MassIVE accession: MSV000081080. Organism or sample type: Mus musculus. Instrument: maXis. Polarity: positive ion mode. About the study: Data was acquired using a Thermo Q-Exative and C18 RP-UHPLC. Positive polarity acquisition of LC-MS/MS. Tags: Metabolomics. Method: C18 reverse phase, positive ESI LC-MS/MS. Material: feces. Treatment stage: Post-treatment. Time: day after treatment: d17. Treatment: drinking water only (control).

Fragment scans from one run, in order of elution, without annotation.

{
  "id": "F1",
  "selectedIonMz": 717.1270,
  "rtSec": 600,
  "peaks": [[115.071, 1], [117.088, 1], [175.128, 1], [177.105, 1], [313.192, 1], [338.185, 1], [388.228, 1], [389.245, 1], [419.247, 1], [438.266, 1], [439.266, 1], [445.261, 1], [446.277, 1], [447.280, 2], [453.271, 1], [460.288, 1], [467.289, 1], [519.316, 1], [563.364, 1], [581.337, 1], [584.371, 1], [665.416, 1], [668.096, 1], [668.444, 1], [668.763, 1], [669.096, 1], [682.675, 1], [717.127, 100]]
}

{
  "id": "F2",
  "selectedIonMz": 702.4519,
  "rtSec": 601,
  "peaks": [[108.081, 1], [115.073, 1], [117.089, 2], [133.083, 1], [175.130, 1], [179.110, 1], [347.197, 1], [352.205, 1], [361.211, 1], [405.235, 1], [410.242, 1], [417.250, 1], [419.249, 2], [432.756, 1], [453.277, 1], [467.789, 1], [504.307, 1], [505.319, 1], [533.839, 1], [535.327, 2], [593.368, 1], [637.395, 1], [653.417, 1], [653.759, 2], [654.088, 2], [654.428, 1], [654.753, 1], [702.452, 100]]
}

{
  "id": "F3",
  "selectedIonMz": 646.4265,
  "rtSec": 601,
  "peaks": [[117.088, 56], [157.118, 63], [313.191, 70], [331.198, 58], [351.211, 81], [359.209, 52], [359.713, 45], [380.230, 47], [380.741, 42], [388.228, 66], [389.239, 81], [405.231, 89], [409.257, 58], [417.250, 100], [417.757, 55], [438.277, 43], [438.777, 43], [445.265, 44], [446.272, 62], [446.770, 54], [447.276, 93], [463.275, 45], [467.296, 53], [475.290, 55], [504.314, 87], [505.323, 66], [563.356, 51], [637.399, 46]]
}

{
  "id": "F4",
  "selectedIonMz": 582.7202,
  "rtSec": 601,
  "peaks": [[117.089, 47], [175.130, 38], [255.150, 29], [313.189, 55], [322.196, 34], [331.198, 36], [342.207, 31], [351.210, 61], [371.229, 53], [380.236, 78], [380.734, 33], [389.241, 95], [390.237, 26], [409.255, 96], [409.757, 31], [438.274, 100], [438.778, 33], [445.270, 33], [447.282, 84], [466.287, 25], [467.296, 99], [467.801, 47], [496.313, 41], [503.305, 26], [505.320, 41], [506.324, 29], [525.329, 30], [563.359, 50]]
}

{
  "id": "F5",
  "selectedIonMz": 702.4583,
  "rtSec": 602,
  "peaks": [[99.080, 1], [115.074, 1], [117.090, 1], [133.083, 1], [175.130, 1], [233.169, 1], [359.220, 1], [389.240, 1], [395.240, 1], [424.261, 1], [439.770, 1], [446.280, 1], [467.807, 1], [477.290, 1], [482.299, 1], [490.302, 1], [535.337, 1], [548.350, 1], [551.323, 1], [637.400, 1], [653.413, 1], [653.754, 1], [654.097, 1], [667.397, 1], [679.448, 1], [699.200, 1], [699.458, 1], [702.458, 100]]
}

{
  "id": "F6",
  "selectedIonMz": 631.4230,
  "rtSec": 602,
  "peaks": [[117.087, 50], [331.201, 50], [337.199, 54], [351.218, 55], [361.211, 76], [366.221, 92], [375.227, 53], [380.239, 65], [380.742, 49], [389.243, 97], [395.241, 65], [395.742, 46], [409.258, 49], [419.253, 64], [424.264, 100], [424.768, 47], [433.271, 53], [438.781, 47], [447.284, 86], [453.285, 86], [453.789, 56], [467.297, 72], [475.278, 47], [477.295, 64], [482.306, 58], [505.325, 57], [510.316, 54], [511.324, 46]]
}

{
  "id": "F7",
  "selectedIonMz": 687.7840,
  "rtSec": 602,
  "peaks": [[99.080, 2], [103.072, 2], [108.086, 2], [117.088, 3], [352.208, 1], [361.211, 1], [366.223, 1], [388.247, 1], [402.254, 2], [405.237, 1], [410.755, 1], [424.261, 2], [447.285, 1], [477.291, 2], [482.302, 2], [518.824, 2], [563.368, 1], [639.082, 2], [639.422, 2], [639.807, 1], [668.434, 2], [668.779, 2], [671.671, 1], [671.945, 2], [685.090, 2], [685.756, 1], [686.186, 2], [687.783, 100]]
}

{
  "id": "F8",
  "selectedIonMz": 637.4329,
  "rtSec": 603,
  "peaks": [[233.169, 38], [303.173, 38], [361.212, 50], [366.722, 39], [389.244, 100], [409.260, 37], [419.253, 62], [424.267, 54], [433.269, 52], [438.276, 37], [438.780, 39], [447.284, 46], [453.284, 49], [467.297, 49], [467.803, 41], [477.293, 52], [482.300, 56], [505.326, 81], [549.349, 43], [563.363, 61], [593.376, 36], [621.403, 69], [634.904, 39], [635.152, 52], [635.397, 64]]
}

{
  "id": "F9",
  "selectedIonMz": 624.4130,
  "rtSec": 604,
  "peaks": [[99.078, 1], [117.089, 2], [233.170, 1], [255.153, 1], [313.192, 1], [331.200, 1], [361.211, 1], [375.233, 1], [389.245, 3], [402.248, 1], [433.268, 1], [447.287, 1], [448.290, 1], [460.296, 1], [475.981, 1], [477.986, 2], [489.313, 1], [491.314, 2], [505.328, 3], [540.001, 2], [558.005, 1], [563.364, 1], [621.411, 1], [622.019, 16], [624.412, 100]]
}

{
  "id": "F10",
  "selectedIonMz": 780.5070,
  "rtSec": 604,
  "peaks": [[133.084, 2], [177.108, 2], [316.179, 1], [347.200, 2], [366.220, 2], [391.224, 2], [394.243, 1], [407.219, 1], [476.292, 2], [483.797, 2], [505.314, 1], [521.319, 2], [533.339, 2], [535.331, 2], [563.349, 1], [702.119, 2], [702.458, 3], [709.456, 2], [716.790, 1], [726.137, 2], [726.796, 2], [731.472, 2], [731.808, 3], [732.144, 2], [732.477, 1], [753.475, 1], [777.521, 1], [780.507, 100]]
}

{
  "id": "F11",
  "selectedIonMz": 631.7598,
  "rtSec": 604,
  "peaks": [[117.090, 71], [147.099, 36], [175.132, 69], [205.139, 36], [306.178, 36], [351.217, 40], [361.213, 55], [366.223, 69], [375.232, 39], [389.244, 100], [395.243, 93], [402.251, 43], [409.261, 69], [419.255, 99], [420.251, 48], [424.263, 61], [438.281, 45], [447.285, 79], [453.282, 48], [453.787, 50], [482.303, 37], [482.808, 50], [489.311, 55], [496.324, 45], [505.328, 71], [511.830, 50], [535.336, 48], [574.399, 41]]
}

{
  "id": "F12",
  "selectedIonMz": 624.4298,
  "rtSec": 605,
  "peaks": [[103.080, 1], [313.203, 1], [331.214, 1], [344.220, 1], [375.240, 1], [380.250, 1], [389.259, 1], [393.980, 1], [402.264, 1], [431.284, 1], [433.281, 2], [438.292, 1], [447.296, 2], [467.316, 1], [477.996, 1], [491.319, 1], [505.342, 1], [512.332, 1], [518.848, 1], [525.356, 1], [540.015, 2], [549.371, 1], [558.027, 1], [563.385, 1], [607.412, 1], [621.424, 2], [622.036, 9], [624.430, 100]]
}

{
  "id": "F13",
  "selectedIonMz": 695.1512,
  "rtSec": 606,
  "peaks": [[87.045, 35], [117.093, 52], [133.088, 50], [175.136, 70], [177.113, 41], [313.201, 39], [319.180, 35], [374.231, 56], [377.221, 47], [380.248, 61], [389.254, 58], [403.253, 65], [403.754, 45], [409.269, 48], [432.275, 71], [432.776, 37], [438.290, 54], [447.299, 50], [448.302, 39], [461.294, 95], [490.318, 100], [491.321, 37], [496.332, 52], [519.339, 79], [525.350, 62], [672.794, 36], [673.131, 44], [673.459, 58]]
}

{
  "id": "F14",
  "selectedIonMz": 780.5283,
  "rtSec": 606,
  "peaks": [[99.081, 3], [115.079, 2], [117.089, 2], [133.089, 2], [144.077, 2], [367.222, 2], [409.272, 2], [424.247, 2], [447.286, 2], [491.327, 2], [527.345, 2], [593.402, 2], [624.425, 2], [634.430, 2], [651.440, 2], [687.810, 2], [716.813, 3], [726.132, 2], [731.835, 2], [732.822, 2], [733.806, 2], [736.166, 3], [736.505, 4], [741.500, 2], [750.854, 3], [753.483, 3], [777.544, 2], [780.530, 100]]
}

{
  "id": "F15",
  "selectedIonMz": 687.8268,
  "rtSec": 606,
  "peaks": [[99.084, 1], [117.095, 1], [331.222, 1], [352.227, 1], [381.251, 1], [389.268, 1], [391.248, 1], [409.285, 1], [410.273, 1], [438.303, 1], [438.806, 1], [439.296, 1], [447.312, 2], [449.291, 1], [460.317, 1], [468.317, 1], [496.344, 1], [497.338, 1], [563.401, 1], [565.381, 1], [621.443, 1], [623.426, 1], [679.486, 1], [681.475, 1], [687.827, 100]]
}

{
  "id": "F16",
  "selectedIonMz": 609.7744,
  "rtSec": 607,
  "peaks": [[108.092, 1], [117.096, 1], [157.132, 1], [175.142, 1], [331.221, 2], [351.241, 1], [371.257, 2], [375.258, 1], [389.265, 2], [409.286, 1], [438.308, 1], [447.311, 3], [448.315, 1], [467.328, 1], [467.826, 1], [487.343, 1], [496.851, 1], [505.357, 3], [506.354, 1], [549.380, 1], [561.384, 1], [563.401, 2], [564.414, 1], [565.411, 1], [583.420, 1], [609.773, 100]]
}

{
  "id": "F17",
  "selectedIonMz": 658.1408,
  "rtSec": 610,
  "peaks": [[99.085, 1], [108.090, 1], [117.096, 2], [166.135, 1], [175.139, 2], [255.166, 1], [303.188, 2], [313.214, 2], [332.225, 1], [375.258, 1], [380.260, 1], [389.267, 2], [390.270, 1], [409.285, 1], [438.806, 1], [447.309, 1], [453.313, 1], [453.814, 1], [467.330, 2], [477.325, 1], [482.331, 2], [489.343, 1], [505.357, 1], [563.402, 1], [609.780, 2], [621.445, 1], [651.463, 1], [658.140, 100]]
}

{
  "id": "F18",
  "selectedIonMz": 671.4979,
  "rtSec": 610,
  "peaks": [[115.080, 42], [117.095, 41], [175.140, 42], [342.229, 45], [344.231, 42], [347.219, 52], [371.254, 57], [380.261, 67], [388.258, 54], [389.267, 72], [405.267, 49], [417.286, 59], [433.298, 44], [438.308, 44], [446.302, 93], [447.312, 100], [475.327, 90], [504.350, 61], [505.354, 86], [521.351, 48], [533.367, 42], [563.399, 79], [579.398, 62], [621.445, 77], [668.803, 62]]
}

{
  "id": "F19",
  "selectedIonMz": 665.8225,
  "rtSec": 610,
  "peaks": [[115.080, 31], [117.096, 64], [313.215, 37], [330.214, 32], [331.223, 35], [347.221, 38], [359.236, 60], [371.255, 40], [375.255, 33], [389.270, 53], [405.266, 40], [409.283, 70], [409.785, 41], [417.285, 100], [417.784, 38], [438.305, 55], [438.810, 36], [446.302, 58], [446.807, 40], [447.312, 43], [463.310, 45], [476.340, 30], [503.337, 33], [504.348, 44], [505.356, 57], [533.371, 42], [562.394, 32], [610.102, 30]]
}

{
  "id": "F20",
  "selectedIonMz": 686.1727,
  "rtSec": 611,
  "peaks": [[99.084, 32], [117.096, 38], [197.123, 27], [347.219, 27], [380.266, 36], [381.251, 32], [389.268, 45], [409.284, 30], [410.281, 36], [417.290, 32], [438.306, 36], [447.313, 63], [448.313, 28], [468.325, 26], [496.347, 27], [497.340, 35], [505.357, 51], [526.360, 35], [563.403, 30], [621.446, 33], [623.427, 28], [679.491, 51], [681.469, 35], [682.484, 55], [682.818, 95], [683.151, 100], [683.480, 52], [683.818, 34]]
}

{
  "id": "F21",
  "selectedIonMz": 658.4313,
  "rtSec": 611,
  "peaks": [[99.080, 1], [115.073, 1], [117.088, 1], [186.118, 1], [233.175, 1], [313.191, 1], [331.204, 1], [371.231, 1], [389.244, 1], [395.240, 1], [409.252, 1], [409.759, 1], [419.250, 2], [424.260, 1], [438.280, 1], [447.284, 2], [453.281, 1], [453.787, 1], [477.292, 1], [505.323, 1], [511.328, 1], [540.341, 1], [554.357, 1], [563.364, 1], [593.378, 1], [621.405, 1], [651.419, 1], [658.431, 100]]
}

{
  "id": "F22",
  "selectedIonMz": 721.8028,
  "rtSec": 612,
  "peaks": [[108.085, 1], [117.086, 1], [233.169, 1], [361.213, 1], [380.242, 1], [388.232, 1], [395.240, 1], [409.254, 1], [417.257, 1], [438.285, 1], [439.273, 1], [445.272, 1], [446.274, 1], [453.784, 1], [463.279, 1], [477.287, 1], [490.790, 1], [533.335, 1], [540.344, 1], [563.364, 1], [658.099, 1], [672.771, 2], [673.103, 2], [673.441, 4], [673.776, 1], [674.106, 2], [719.465, 1], [721.803, 100]]
}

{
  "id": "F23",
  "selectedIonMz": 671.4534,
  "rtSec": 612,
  "peaks": [[133.082, 44], [175.129, 41], [347.199, 38], [359.215, 48], [388.234, 42], [389.242, 64], [417.254, 100], [417.753, 40], [438.277, 41], [445.765, 39], [446.273, 56], [446.779, 52], [447.285, 100], [463.276, 41], [467.295, 44], [475.293, 40], [504.311, 54], [505.321, 75], [521.319, 42], [563.364, 81], [579.355, 42], [621.404, 68], [637.398, 57], [651.402, 39], [667.759, 86], [668.093, 60], [668.429, 83], [668.763, 41]]
}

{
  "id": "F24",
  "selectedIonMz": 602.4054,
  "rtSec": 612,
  "peaks": [[117.087, 39], [175.127, 28], [233.167, 21], [313.192, 36], [331.202, 26], [342.713, 23], [351.215, 42], [371.230, 33], [371.732, 26], [380.237, 49], [389.240, 79], [409.258, 91], [409.760, 33], [438.274, 70], [438.777, 27], [439.281, 26], [447.281, 100], [448.286, 35], [467.297, 44], [487.310, 26], [496.318, 36], [496.813, 24], [503.308, 27], [505.324, 52], [525.841, 24], [545.360, 26], [554.358, 22], [563.370, 24]]
}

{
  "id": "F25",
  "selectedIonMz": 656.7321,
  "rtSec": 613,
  "peaks": [[87.036, 55], [117.079, 42], [375.201, 44], [380.206, 56], [380.711, 36], [389.214, 81], [395.212, 48], [409.229, 58], [419.221, 56], [424.235, 43], [424.732, 46], [447.249, 100], [453.251, 43], [477.258, 37], [489.270, 43], [496.287, 38], [505.287, 61], [511.288, 56], [535.296, 37], [540.310, 44], [563.320, 52], [593.337, 36], [621.361, 61], [651.373, 79]]
}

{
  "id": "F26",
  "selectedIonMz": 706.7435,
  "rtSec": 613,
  "peaks": [[108.074, 2], [117.081, 2], [157.106, 1], [361.188, 2], [366.196, 1], [371.206, 2], [373.205, 2], [375.197, 1], [409.223, 1], [438.241, 2], [438.737, 1], [446.250, 2], [447.249, 2], [449.227, 1], [453.250, 2], [504.280, 2], [526.299, 1], [562.308, 2], [563.326, 2], [637.362, 1], [658.049, 4], [658.380, 9], [658.718, 5], [659.052, 2], [659.388, 2], [703.063, 1], [703.725, 1], [706.743, 100]]
}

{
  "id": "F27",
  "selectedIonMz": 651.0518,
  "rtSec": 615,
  "peaks": [[117.083, 77], [328.171, 41], [351.186, 88], [366.195, 44], [371.202, 46], [380.208, 59], [389.214, 71], [395.211, 57], [395.710, 46], [402.217, 100], [409.230, 65], [419.218, 65], [423.220, 43], [424.227, 76], [424.730, 64], [433.234, 39], [438.743, 46], [439.254, 37], [445.239, 42], [447.248, 71], [453.251, 78], [467.264, 66], [482.268, 61], [489.263, 58], [496.281, 47], [505.284, 39], [511.278, 78], [649.350, 57]]
}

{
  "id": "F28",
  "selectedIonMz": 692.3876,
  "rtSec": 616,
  "peaks": [[115.063, 1], [117.076, 3], [157.106, 2], [175.113, 2], [215.118, 1], [347.164, 2], [375.190, 2], [380.199, 2], [388.198, 1], [389.201, 2], [409.222, 2], [417.217, 3], [424.226, 1], [433.226, 2], [446.232, 1], [547.805, 2], [563.313, 2], [621.343, 2], [637.337, 1], [638.344, 1], [643.694, 3], [644.024, 4], [644.362, 3], [672.703, 1], [679.385, 2], [680.382, 2], [688.387, 2], [692.387, 100]]
}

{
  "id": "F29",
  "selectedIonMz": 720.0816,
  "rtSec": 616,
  "peaks": [[117.078, 54], [133.070, 29], [389.205, 55], [403.201, 41], [403.703, 26], [409.219, 40], [432.217, 64], [433.229, 29], [435.203, 28], [447.241, 58], [461.236, 41], [461.740, 26], [468.247, 29], [490.255, 50], [505.272, 25], [519.270, 42], [519.774, 40], [548.287, 43], [548.789, 28], [563.310, 41], [577.308, 33], [621.346, 33], [673.031, 29], [679.383, 44], [716.389, 72], [716.724, 100], [717.057, 74], [717.394, 48]]
}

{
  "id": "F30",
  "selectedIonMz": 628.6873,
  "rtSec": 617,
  "peaks": [[108.071, 2], [175.109, 1], [233.152, 2], [331.170, 1], [351.185, 1], [371.196, 2], [375.195, 1], [389.206, 3], [409.212, 1], [409.725, 1], [438.237, 2], [447.242, 3], [467.252, 3], [467.760, 2], [496.272, 1], [503.259, 2], [505.278, 3], [563.308, 2], [564.308, 1], [603.346, 1], [621.343, 3], [622.352, 1], [628.685, 100]]
}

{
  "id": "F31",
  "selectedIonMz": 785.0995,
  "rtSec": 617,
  "peaks": [[99.070, 2], [144.060, 2], [147.083, 2], [261.095, 2], [359.177, 2], [431.232, 3], [454.223, 2], [468.240, 2], [483.764, 2], [504.270, 2], [526.282, 2], [663.315, 3], [692.049, 2], [692.371, 2], [706.721, 3], [707.059, 4], [707.391, 3], [707.733, 2], [721.401, 3], [722.396, 4], [736.079, 3], [736.403, 4], [736.740, 5], [737.077, 3], [738.377, 2], [741.086, 2], [783.408, 2], [785.100, 100]]
}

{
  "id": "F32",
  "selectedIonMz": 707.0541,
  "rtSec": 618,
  "peaks": [[99.068, 1], [117.077, 1], [175.110, 1], [347.159, 1], [359.175, 1], [380.196, 1], [381.188, 1], [389.202, 1], [409.212, 1], [431.224, 1], [438.226, 1], [439.222, 1], [447.235, 1], [467.251, 1], [468.740, 1], [491.258, 1], [495.253, 1], [497.258, 1], [505.271, 1], [507.250, 1], [526.275, 1], [555.288, 1], [555.787, 1], [621.340, 1], [679.369, 1], [680.374, 1], [681.354, 1], [707.054, 100]]
}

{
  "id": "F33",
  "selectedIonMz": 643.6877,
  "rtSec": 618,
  "peaks": [[117.076, 1], [313.155, 1], [331.165, 1], [371.193, 1], [373.188, 1], [389.199, 1], [402.204, 1], [409.212, 1], [431.225, 1], [433.220, 1], [447.234, 2], [460.248, 1], [460.742, 1], [467.249, 1], [489.257, 1], [489.756, 1], [491.255, 1], [505.268, 1], [563.306, 1], [607.328, 1], [621.341, 1], [641.841, 2], [642.088, 3], [643.688, 100]]
}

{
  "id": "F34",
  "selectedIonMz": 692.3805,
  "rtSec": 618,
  "peaks": [[117.076, 1], [175.109, 1], [347.159, 1], [388.192, 1], [388.691, 1], [389.201, 1], [405.192, 1], [417.213, 1], [431.229, 1], [446.230, 1], [447.233, 1], [463.230, 1], [467.256, 1], [475.247, 1], [475.744, 1], [503.254, 1], [504.262, 1], [505.268, 1], [562.304, 1], [563.307, 1], [579.302, 1], [621.336, 1], [643.690, 1], [644.027, 2], [644.358, 1], [644.684, 1], [679.372, 1], [692.381, 100]]
}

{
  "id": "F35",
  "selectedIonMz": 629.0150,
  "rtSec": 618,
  "peaks": [[108.074, 1], [115.062, 1], [117.075, 1], [186.101, 1], [313.158, 1], [331.166, 1], [380.198, 1], [389.200, 2], [409.216, 2], [409.715, 1], [438.233, 1], [445.216, 1], [447.235, 4], [467.749, 1], [496.261, 1], [505.269, 2], [506.275, 1], [525.787, 1], [545.293, 1], [563.303, 2], [564.305, 1], [621.339, 2], [622.343, 1], [627.327, 2], [629.014, 100]]
}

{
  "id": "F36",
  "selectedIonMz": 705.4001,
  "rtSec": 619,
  "peaks": [[175.109, 56], [380.199, 55], [389.201, 78], [391.179, 42], [409.213, 77], [410.204, 79], [438.231, 50], [439.223, 46], [439.724, 40], [447.236, 94], [449.217, 57], [467.243, 47], [468.238, 71], [497.256, 48], [505.269, 82], [526.273, 58], [526.778, 40], [563.304, 58], [565.284, 40], [584.309, 41], [621.340, 78], [658.027, 44], [658.350, 54], [679.371, 73], [681.355, 40], [701.708, 60], [702.044, 71], [702.381, 100]]
}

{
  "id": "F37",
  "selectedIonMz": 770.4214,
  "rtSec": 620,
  "peaks": [[157.104, 1], [331.144, 1], [388.199, 1], [396.193, 2], [410.212, 1], [424.213, 1], [461.240, 1], [468.745, 1], [489.257, 2], [490.246, 2], [511.266, 1], [547.284, 1], [548.284, 1], [563.294, 2], [570.298, 2], [623.331, 1], [681.356, 1], [692.051, 2], [692.373, 2], [707.051, 2], [721.391, 2], [721.726, 4], [722.069, 3], [722.395, 2], [739.394, 1], [765.475, 1], [768.426, 1], [770.422, 100]]
}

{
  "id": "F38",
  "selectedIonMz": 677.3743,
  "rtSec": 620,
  "peaks": [[117.081, 1], [313.159, 1], [331.166, 1], [361.176, 2], [366.186, 2], [380.200, 2], [438.229, 2], [447.235, 1], [448.241, 2], [467.248, 2], [477.245, 2], [482.254, 1], [505.272, 1], [511.272, 2], [535.278, 2], [563.306, 2], [621.335, 2], [628.678, 2], [629.014, 3], [629.350, 2], [629.688, 1], [658.029, 1], [658.368, 1], [674.854, 2], [675.109, 3], [675.361, 4], [675.611, 2], [677.374, 100]]
}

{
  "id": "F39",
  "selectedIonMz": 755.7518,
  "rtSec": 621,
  "peaks": [[347.164, 2], [361.180, 2], [366.185, 2], [367.177, 1], [374.182, 1], [395.203, 1], [403.211, 1], [417.210, 2], [424.218, 1], [431.224, 1], [433.227, 1], [468.238, 1], [473.247, 1], [483.759, 1], [496.277, 1], [505.275, 1], [570.299, 1], [657.360, 1], [677.382, 1], [692.392, 2], [697.370, 1], [706.727, 3], [707.061, 3], [707.389, 2], [707.724, 2], [708.062, 2], [753.765, 1], [755.752, 100]]
}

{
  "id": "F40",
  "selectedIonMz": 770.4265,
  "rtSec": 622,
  "peaks": [[331.163, 1], [366.188, 1], [373.197, 1], [389.204, 2], [402.218, 1], [409.215, 2], [418.204, 2], [438.233, 1], [447.239, 1], [476.241, 1], [505.275, 2], [534.272, 1], [534.782, 2], [540.289, 1], [563.293, 2], [629.343, 1], [650.331, 1], [677.376, 1], [677.708, 2], [678.373, 1], [679.374, 1], [692.047, 1], [692.387, 2], [722.062, 2], [746.381, 1], [755.382, 1], [758.057, 1], [770.426, 100]]
}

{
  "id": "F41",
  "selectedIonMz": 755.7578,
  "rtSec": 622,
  "peaks": [[179.092, 1], [186.101, 1], [233.154, 1], [322.168, 1], [403.207, 1], [417.215, 1], [425.216, 1], [431.219, 1], [432.729, 1], [433.228, 1], [438.242, 1], [447.242, 2], [454.232, 1], [461.740, 1], [491.266, 1], [497.764, 1], [511.271, 1], [518.291, 1], [519.784, 1], [621.354, 1], [677.394, 1], [706.729, 2], [707.070, 2], [707.396, 2], [707.737, 1], [708.067, 1], [739.395, 1], [755.758, 100]]
}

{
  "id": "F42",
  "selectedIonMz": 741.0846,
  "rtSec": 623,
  "peaks": [[89.047, 1], [133.071, 2], [197.093, 2], [388.203, 1], [417.218, 2], [419.214, 2], [424.222, 1], [439.220, 1], [446.245, 2], [447.243, 1], [468.752, 1], [475.260, 2], [482.753, 2], [504.275, 1], [507.251, 1], [511.279, 2], [555.287, 1], [577.313, 1], [621.353, 1], [677.724, 2], [692.057, 3], [692.390, 8], [692.727, 5], [693.057, 3], [693.395, 2], [693.737, 2], [709.392, 2], [741.085, 100]]
}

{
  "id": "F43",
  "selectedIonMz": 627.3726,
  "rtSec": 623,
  "peaks": [[117.077, 36], [186.103, 30], [331.170, 62], [351.186, 31], [371.200, 48], [380.201, 35], [380.703, 50], [389.208, 99], [409.221, 60], [409.721, 36], [438.239, 61], [438.743, 35], [447.245, 86], [467.254, 81], [467.756, 34], [496.277, 56], [496.774, 37], [505.278, 80], [554.313, 30], [563.316, 93], [583.328, 30], [603.339, 29], [621.350, 100], [622.351, 29]]
}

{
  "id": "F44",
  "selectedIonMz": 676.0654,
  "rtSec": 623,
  "peaks": [[117.080, 34], [186.102, 39], [233.153, 35], [313.163, 47], [366.188, 37], [379.193, 38], [389.208, 72], [395.210, 52], [395.703, 36], [409.220, 45], [419.215, 47], [424.225, 60], [424.730, 35], [438.238, 62], [447.243, 65], [453.245, 44], [482.259, 55], [505.278, 45], [511.283, 34], [535.289, 43], [540.298, 38], [621.352, 45], [628.690, 92], [629.025, 100], [629.358, 62], [651.357, 60], [673.387, 38]]
}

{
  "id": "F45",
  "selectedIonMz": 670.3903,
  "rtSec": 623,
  "peaks": [[117.078, 100], [175.116, 53], [313.164, 66], [361.180, 56], [366.190, 54], [380.199, 73], [389.206, 44], [395.206, 95], [409.221, 49], [419.213, 91], [424.225, 93], [431.230, 39], [438.238, 60], [447.241, 84], [453.241, 56], [453.742, 48], [460.248, 61], [467.254, 39], [467.755, 61], [482.260, 76], [482.764, 41], [496.275, 45], [511.280, 51], [563.316, 58], [628.691, 58], [629.020, 48], [629.359, 39], [651.357, 39]]
}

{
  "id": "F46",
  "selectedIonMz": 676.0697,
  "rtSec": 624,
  "peaks": [[117.079, 58], [233.152, 42], [313.166, 41], [331.173, 49], [361.185, 53], [371.200, 38], [380.206, 53], [389.211, 81], [395.208, 49], [409.222, 57], [419.218, 38], [424.229, 39], [438.244, 58], [447.248, 60], [453.244, 66], [453.749, 39], [467.262, 53], [477.255, 48], [482.262, 52], [505.282, 59], [511.280, 55], [535.286, 37], [621.351, 56], [628.693, 100], [629.030, 72], [651.360, 65]]
}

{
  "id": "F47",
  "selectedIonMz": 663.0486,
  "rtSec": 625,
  "peaks": [[87.035, 2], [108.074, 2], [117.079, 1], [175.115, 2], [313.168, 2], [331.174, 2], [380.201, 2], [389.206, 2], [402.215, 4], [409.227, 1], [410.219, 2], [431.232, 2], [433.233, 2], [438.243, 2], [447.245, 2], [460.255, 2], [467.259, 1], [490.767, 1], [491.266, 2], [505.284, 2], [525.296, 1], [549.303, 2], [563.316, 4], [621.359, 1], [663.048, 100]]
}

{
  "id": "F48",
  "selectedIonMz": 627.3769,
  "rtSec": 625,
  "peaks": [[117.079, 37], [313.165, 25], [331.174, 29], [342.189, 25], [351.190, 25], [351.687, 26], [371.199, 31], [371.702, 34], [380.205, 31], [389.212, 74], [409.223, 56], [409.725, 26], [438.242, 44], [445.230, 26], [447.247, 100], [467.262, 46], [467.762, 53], [496.282, 36], [503.273, 27], [505.284, 71], [563.320, 78], [621.353, 61]]
}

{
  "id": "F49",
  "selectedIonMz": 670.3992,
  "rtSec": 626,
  "peaks": [[117.080, 60], [179.098, 44], [186.104, 51], [361.185, 60], [371.206, 54], [373.203, 41], [389.213, 92], [395.210, 67], [395.718, 52], [402.221, 59], [409.227, 51], [419.217, 41], [424.232, 78], [438.245, 66], [447.248, 67], [453.248, 100], [467.262, 56], [467.766, 53], [482.265, 49], [511.286, 53], [518.287, 46], [525.793, 44], [535.289, 41], [598.834, 43], [628.698, 42], [665.371, 42], [667.361, 87], [667.621, 78]]
}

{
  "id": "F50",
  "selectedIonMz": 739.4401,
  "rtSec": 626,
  "peaks": [[117.081, 43], [233.153, 42], [374.188, 44], [389.215, 37], [403.212, 44], [403.714, 39], [409.226, 41], [432.226, 55], [435.211, 37], [438.245, 53], [461.244, 61], [467.262, 49], [468.262, 48], [490.267, 37], [519.279, 38], [548.293, 71], [548.797, 39], [563.328, 41], [607.336, 39], [621.357, 44], [692.064, 38], [692.399, 62], [692.719, 48], [735.756, 81], [736.083, 52], [736.421, 100], [736.754, 41], [737.431, 45]]
}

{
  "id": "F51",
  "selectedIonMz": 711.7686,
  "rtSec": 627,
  "peaks": [[331.187, 2], [351.201, 2], [361.195, 2], [388.222, 2], [402.226, 2], [405.222, 2], [419.235, 2], [424.747, 2], [447.267, 2], [460.768, 2], [463.265, 1], [467.277, 2], [467.787, 1], [504.795, 2], [505.297, 2], [641.411, 1], [662.743, 4], [663.071, 6], [663.408, 7], [663.746, 3], [664.067, 2], [678.643, 2], [679.418, 2], [692.087, 3], [692.419, 3], [709.082, 1], [709.437, 2], [711.769, 100]]
}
